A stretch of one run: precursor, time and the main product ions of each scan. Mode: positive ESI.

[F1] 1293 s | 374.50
109.064 [19] 132.100 [9] 133.094 [10] 149.023 [54] 153.055 [17] 181.049 [100] 195.122 [22] 199.060 [18]
255.121 [34] 311.184 [47] 312.189 [9] 333.297 [12] 338.341 [40] 339.346 [9] 352.321 [10] 353.262 [18]
354.279 [10] 355.073 [24] 355.271 [13] 357.288 [10] 359.294 [16] 361.292 [25] 362.317 [9] 363.306 [15]
365.186 [17] 367.274 [9] 368.325 [11] 371.283 [23]

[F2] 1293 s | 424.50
109.063 [15] 133.095 [16] 153.054 [15] 181.050 [100] 182.052 [14] 199.060 [20] 239.150 [15] 255.124 [44]
311.186 [83] 312.190 [24] 361.307 [15] 377.331 [16] 385.262 [22] 385.307 [24] 387.326 [24] 389.331 [17]
401.339 [19] 403.324 [48] 404.326 [14] 405.333 [50] 406.333 [16] 407.317 [17] 413.340 [30] 415.325 [56]
416.319 [20] 417.318 [28] 419.337 [18] 421.339 [40]

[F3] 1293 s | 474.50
223.170 [36] 279.233 [44] 291.234 [41] 319.237 [37] 389.342 [35] 401.344 [33] 405.372 [54] 413.343 [66]
415.352 [37] 417.351 [35] 419.352 [36] 429.342 [36] 431.353 [89] 432.357 [40] 433.365 [43] 437.344 [37]
441.363 [32] 445.334 [35] 447.349 [45] 449.365 [100] 450.368 [44] 455.359 [51] 457.368 [46] 459.297 [43]
461.324 [38] 463.345 [64] 465.367 [56] 467.374 [93]

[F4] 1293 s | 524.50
223.170 [26] 277.219 [23] 405.301 [41] 457.366 [19] 465.374 [23] 473.364 [25] 475.383 [37] 483.385 [28]
491.377 [26] 493.392 [27] 499.380 [36] 501.396 [100] 502.400 [45] 503.318 [41] 503.409 [38] 504.411 [20]
505.331 [91] 506.335 [41] 507.347 [53] 508.358 [21] 509.385 [27] 513.358 [46] 515.372 [41] 517.388 [38]
518.392 [19] 519.405 [60] 520.411 [25] 521.421 [33]

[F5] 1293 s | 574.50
279.233 [25] 517.391 [12] 519.403 [21] 537.413 [18] 545.472 [12] 550.628 [60] 551.367 [37] 551.630 [26]
552.396 [31] 553.390 [24] 555.346 [40] 556.349 [16] 557.362 [100] 558.366 [44] 559.390 [85] 559.464 [15]
560.393 [35] 561.405 [35] 561.482 [17] 562.413 [14] 563.422 [21] 564.417 [14] 565.441 [15] 567.282 [14]
569.304 [12] 570.455 [15] 571.335 [15] 571.434 [11]

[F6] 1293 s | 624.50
184.071 [27] 355.067 [44] 573.441 [23] 589.441 [25] 601.388 [25] 601.469 [29] 602.393 [29] 603.411 [60]
603.509 [28] 605.424 [55] 606.432 [35] 607.436 [46] 609.451 [36] 610.179 [56] 611.188 [37] 611.317 [26]
612.173 [25] 613.317 [48] 613.424 [31] 614.465 [33] 615.331 [23] 615.441 [74] 616.439 [29] 617.453 [79]
618.457 [39] 619.472 [100] 620.468 [50] 621.415 [58]

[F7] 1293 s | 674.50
184.070 [26] 267.120 [35] 323.183 [48] 415.171 [25] 433.185 [32] 471.233 [33] 489.247 [40] 527.301 [55]
528.301 [22] 545.308 [100] 546.315 [33] 601.370 [44] 602.383 [21] 650.444 [21] 651.448 [52] 652.458 [16]
653.412 [22] 655.421 [26] 657.432 [49] 658.441 [31] 659.416 [24] 661.400 [30] 661.523 [26] 663.437 [60]
664.431 [29] 665.430 [32] 667.430 [15] 671.410 [23]

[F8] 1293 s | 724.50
184.073 [100] 185.075 [10] 309.277 [10] 673.361 [7] 682.456 [7] 701.419 [17] 702.448 [12] 702.541 [10]
703.440 [7] 703.575 [45] 704.569 [35] 705.441 [12] 705.521 [7] 706.529 [7] 707.325 [6] 707.473 [16]
708.430 [12] 708.523 [7] 710.402 [7] 713.429 [6] 715.483 [9] 716.483 [12] 717.474 [8] 717.574 [8]
719.546 [8] 720.558 [6] 721.479 [7] 722.490 [8]

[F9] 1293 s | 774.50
157.123 [8] 184.074 [39] 215.166 [4] 309.280 [7] 708.475 [4] 751.362 [4] 751.567 [5] 752.502 [7]
753.584 [5] 754.544 [5] 755.543 [15] 756.554 [33] 757.557 [23] 758.564 [10] 759.551 [7] 760.594 [7]
761.019 [4] 761.578 [5] 763.494 [4] 765.519 [6] 766.533 [6] 767.546 [28] 768.535 [25] 769.492 [7]
769.561 [9] 770.528 [13] 771.495 [6] 772.580 [100]

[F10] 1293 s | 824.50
184.073 [33] 575.500 [10] 759.442 [10] 800.561 [9] 801.580 [9] 802.519 [7] 803.551 [18] 804.536 [27]
805.551 [27] 806.565 [100] 807.570 [56] 808.571 [26] 809.485 [7] 810.581 [11] 811.518 [16] 812.517 [8]
813.355 [7] 813.550 [16] 814.362 [7] 814.542 [17] 815.545 [12] 816.574 [10] 817.532 [12] 818.512 [56]
819.506 [37] 820.526 [27] 821.518 [19] 822.528 [16]

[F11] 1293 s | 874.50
575.504 [68] 576.498 [34] 577.517 [46] 599.505 [61] 600.513 [33] 603.533 [85] 604.539 [44] 605.541 [30]
627.545 [63] 629.536 [29] 852.476 [33] 852.563 [47] 853.519 [36] 854.534 [31] 855.538 [100] 856.567 [51]
857.525 [47] 858.533 [42] 859.538 [66] 861.508 [29] 862.065 [29] 863.564 [57] 864.558 [38] 866.566 [39]
867.600 [35] 869.508 [53] 872.569 [37] 874.505 [58]

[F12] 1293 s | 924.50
509.328 [16] 529.312 [16] 627.528 [40] 628.541 [20] 901.511 [72] 902.511 [37] 903.532 [16] 904.543 [30]
904.630 [16] 905.521 [17] 906.247 [23] 906.661 [16] 908.532 [18] 908.733 [18] 909.553 [40] 910.602 [100]
911.441 [43] 911.583 [67] 912.458 [18] 913.451 [18] 913.628 [18] 916.878 [16] 917.550 [21] 919.531 [16]
919.629 [26] 920.525 [25] 920.667 [37] 921.563 [20]

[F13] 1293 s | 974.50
489.362 [19] 505.324 [15] 513.365 [19] 525.301 [13] 529.334 [14] 531.347 [14] 951.452 [14] 952.653 [16]
954.633 [100] 955.642 [57] 956.623 [22] 956.690 [17] 957.566 [32] 957.650 [14] 958.661 [17] 959.609 [24]
961.476 [24] 961.635 [16] 963.502 [20] 963.638 [14] 964.567 [14] 965.509 [24] 966.482 [19] 967.558 [16]
967.660 [12] 970.100 [16] 972.588 [15] 972.706 [16]

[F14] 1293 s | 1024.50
513.361 [19] 529.336 [16] 543.291 [16] 544.289 [15] 549.287 [17] 555.344 [15] 559.381 [19] 569.297 [14]
579.341 [15] 595.322 [23] 597.348 [15] 1000.651 [21] 1002.569 [14] 1002.692 [16] 1003.696 [14] 1006.647 [17]
1007.558 [15] 1008.573 [14] 1011.629 [14] 1015.029 [14] 1016.666 [18] 1017.647 [15] 1018.642 [18] 1019.599 [100]
1020.600 [56] 1021.616 [20] 1022.665 [14] 1022.756 [19]

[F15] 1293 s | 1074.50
541.380 [21] 543.291 [24] 555.323 [18] 557.365 [31] 558.371 [17] 573.359 [20] 575.360 [32] 578.401 [18]
595.337 [19] 597.346 [24] 601.365 [18] 613.324 [27] 633.297 [20] 1050.676 [19] 1051.585 [21] 1051.693 [21]
1057.516 [22] 1057.677 [26] 1058.651 [21] 1061.658 [24] 1063.615 [100] 1064.634 [40] 1065.645 [43] 1066.683 [18]
1067.661 [62] 1068.642 [31] 1069.643 [18] 1072.657 [24]

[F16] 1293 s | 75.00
53.001 [17] 53.037 [10] 55.050 [6] 56.049 [6] 58.067 [4] 59.049 [100] 60.050 [8] 61.030 [8]
65.040 [4] 67.053 [3] 69.043 [13] 70.063 [5] 73.061 [3]

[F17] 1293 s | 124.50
51.022 [8] 55.053 [14] 56.049 [8] 59.048 [100] 59.071 [15] 61.029 [10] 61.062 [15] 65.037 [45]
67.046 [12] 70.065 [11] 72.080 [63] 73.064 [29] 77.037 [23] 79.052 [18] 80.048 [11] 81.069 [8]
89.056 [8] 91.054 [14] 93.058 [11] 100.076 [9] 106.066 [11] 107.076 [14] 108.080 [17] 114.087 [19]
118.084 [96] 120.082 [13] 121.027 [34] 122.095 [35]

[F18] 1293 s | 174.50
55.054 [10] 57.070 [11] 65.039 [11] 73.066 [13] 79.054 [9] 91.054 [17] 93.067 [15] 95.085 [9]
102.091 [15] 105.071 [8] 118.074 [11] 130.069 [8] 135.045 [9] 135.113 [18] 143.080 [8] 149.025 [41]
152.142 [9] 153.074 [8] 157.088 [9] 158.099 [12] 158.155 [100] 159.092 [8] 159.159 [21] 162.130 [9]
163.042 [15] 163.120 [13] 165.075 [11] 170.095 [9]

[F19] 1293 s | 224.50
57.070 [12] 67.054 [14] 79.054 [12] 81.070 [14] 91.054 [15] 93.070 [28] 95.086 [15] 107.084 [15]
117.070 [15] 119.088 [17] 121.101 [16] 133.102 [14] 135.119 [11] 145.101 [22] 149.025 [73] 159.068 [20]
161.135 [12] 163.148 [20] 177.056 [11] 177.126 [13] 189.125 [12] 205.160 [100] 206.163 [22] 207.168 [13]
209.153 [12] 217.109 [13] 219.176 [31] 220.182 [42]

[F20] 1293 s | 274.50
57.071 [3] 67.054 [4] 81.072 [3] 95.086 [4] 121.101 [4] 133.099 [3] 135.115 [3] 149.023 [100]
150.026 [15] 205.087 [6] 251.201 [3] 256.300 [6] 263.242 [3] 270.281 [8]

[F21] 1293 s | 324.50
57.069 [18] 71.084 [13] 91.052 [16] 95.083 [22] 107.076 [20] 111.117 [13] 123.114 [18] 147.078 [21]
149.022 [13] 149.128 [14] 151.093 [20] 239.234 [28] 249.186 [24] 263.232 [17] 269.219 [14] 279.230 [16]
291.225 [15] 304.301 [32] 305.245 [16] 309.242 [13] 311.258 [16] 312.362 [75] 313.081 [16] 313.269 [100]
313.367 [13] 314.279 [28] 315.272 [17] 319.280 [15]

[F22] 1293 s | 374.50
57.070 [14] 89.060 [15] 109.066 [18] 129.055 [18] 133.094 [21] 149.024 [95] 153.056 [19] 167.031 [14]
181.050 [100] 195.124 [27] 199.063 [27] 255.122 [25] 311.183 [43] 321.312 [17] 335.292 [22] 338.340 [73]
339.345 [31] 345.280 [14] 352.327 [20] 355.280 [23] 357.275 [14] 359.293 [13] 361.313 [18] 363.314 [24]
365.184 [26] 366.190 [16] 370.334 [14] 371.316 [19]

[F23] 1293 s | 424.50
109.065 [19] 133.095 [18] 181.050 [100] 199.062 [18] 239.150 [24] 255.125 [39] 311.188 [80] 361.309 [21]
369.293 [22] 377.343 [18] 385.311 [42] 387.327 [36] 389.323 [26] 391.309 [20] 401.337 [37] 403.332 [65]
404.333 [25] 405.331 [75] 406.337 [31] 407.319 [22] 411.325 [20] 413.343 [49] 415.325 [71] 416.316 [25]
417.335 [30] 419.344 [31] 421.342 [64] 422.338 [31]

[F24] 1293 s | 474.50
223.170 [38] 279.235 [39] 291.235 [39] 319.241 [37] 389.344 [31] 401.342 [35] 405.374 [48] 413.343 [65]
414.347 [31] 415.354 [40] 419.352 [39] 429.340 [40] 431.355 [78] 432.358 [32] 433.367 [41] 441.369 [33]
445.336 [38] 447.351 [47] 449.364 [100] 450.371 [43] 455.355 [35] 457.371 [38] 459.303 [50] 461.323 [40]
463.346 [57] 465.369 [54] 467.376 [85] 468.383 [36]

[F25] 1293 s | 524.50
223.170 [26] 277.219 [26] 279.234 [19] 281.054 [19] 405.304 [34] 465.375 [19] 473.367 [27] 475.388 [35]
483.387 [26] 491.378 [21] 493.391 [28] 499.381 [36] 500.385 [18] 501.397 [100] 502.400 [40] 503.324 [31]
503.410 [39] 505.331 [77] 506.337 [34] 507.349 [45] 508.352 [20] 509.393 [21] 513.357 [40] 515.373 [39]
517.391 [43] 519.406 [59] 520.411 [27] 521.422 [35]

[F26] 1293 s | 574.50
279.231 [33] 519.399 [17] 537.412 [13] 550.628 [58] 551.368 [37] 551.632 [27] 552.396 [25] 553.394 [20]
554.391 [13] 555.346 [42] 556.351 [16] 557.359 [100] 558.366 [41] 559.387 [78] 559.466 [17] 560.391 [32]
560.471 [11] 561.409 [33] 561.483 [16] 562.413 [13] 562.481 [12] 563.422 [17] 564.402 [14] 565.424 [14]
567.282 [11] 569.423 [11] 570.446 [14] 571.335 [18]

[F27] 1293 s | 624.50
184.072 [26] 355.069 [36] 591.458 [26] 601.385 [55] 601.480 [43] 603.401 [51] 603.500 [49] 604.398 [34]
605.431 [64] 606.421 [32] 607.443 [60] 608.439 [27] 609.456 [42] 610.186 [50] 611.186 [29] 611.329 [36]
613.331 [55] 613.430 [31] 614.457 [48] 615.330 [35] 615.444 [78] 616.447 [44] 617.455 [89] 618.458 [41]
619.477 [100] 620.475 [49] 621.427 [73] 622.416 [24]

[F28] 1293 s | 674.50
184.072 [26] 267.123 [30] 323.184 [45] 415.174 [33] 433.181 [36] 471.237 [32] 489.247 [46] 527.301 [52]
528.301 [20] 545.310 [100] 546.310 [43] 601.371 [48] 650.439 [27] 651.446 [53] 653.399 [19] 655.409 [30]
657.436 [73] 658.422 [36] 659.413 [42] 660.414 [21] 661.418 [33] 661.520 [23] 663.439 [56] 664.426 [47]
665.438 [35] 666.436 [22] 667.396 [20] 671.403 [22]

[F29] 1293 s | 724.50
184.073 [100] 185.077 [7] 309.282 [11] 682.464 [8] 701.398 [12] 701.549 [9] 702.523 [15] 703.387 [8]
703.577 [55] 704.579 [32] 705.413 [10] 705.571 [11] 706.521 [12] 707.490 [14] 708.414 [10] 708.467 [13]
709.430 [18] 712.458 [7] 713.419 [9] 715.475 [9] 716.483 [10] 717.467 [11] 717.570 [9] 718.539 [15]
719.566 [15] 720.567 [7] 721.424 [9] 722.511 [10]

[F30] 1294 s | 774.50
157.123 [8] 184.074 [47] 309.278 [7] 623.499 [6] 708.483 [5] 751.560 [8] 753.479 [8] 754.536 [14]
755.540 [15] 756.549 [41] 757.545 [30] 758.223 [5] 758.560 [15] 759.556 [8] 760.509 [8] 760.587 [8]
761.570 [5] 763.537 [7] 764.515 [6] 765.523 [10] 766.521 [6] 767.540 [27] 768.492 [8] 768.546 [12]
769.532 [17] 770.504 [6] 771.538 [6] 772.577 [100]

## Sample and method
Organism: Homo sapiens
MS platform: TripleTOF 5600+
Study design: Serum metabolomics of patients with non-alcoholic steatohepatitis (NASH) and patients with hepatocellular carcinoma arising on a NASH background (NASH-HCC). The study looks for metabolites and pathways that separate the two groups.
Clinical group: NASH with hepatocellular carcinoma
Material: serum
Method: SWATH positive mode
Project: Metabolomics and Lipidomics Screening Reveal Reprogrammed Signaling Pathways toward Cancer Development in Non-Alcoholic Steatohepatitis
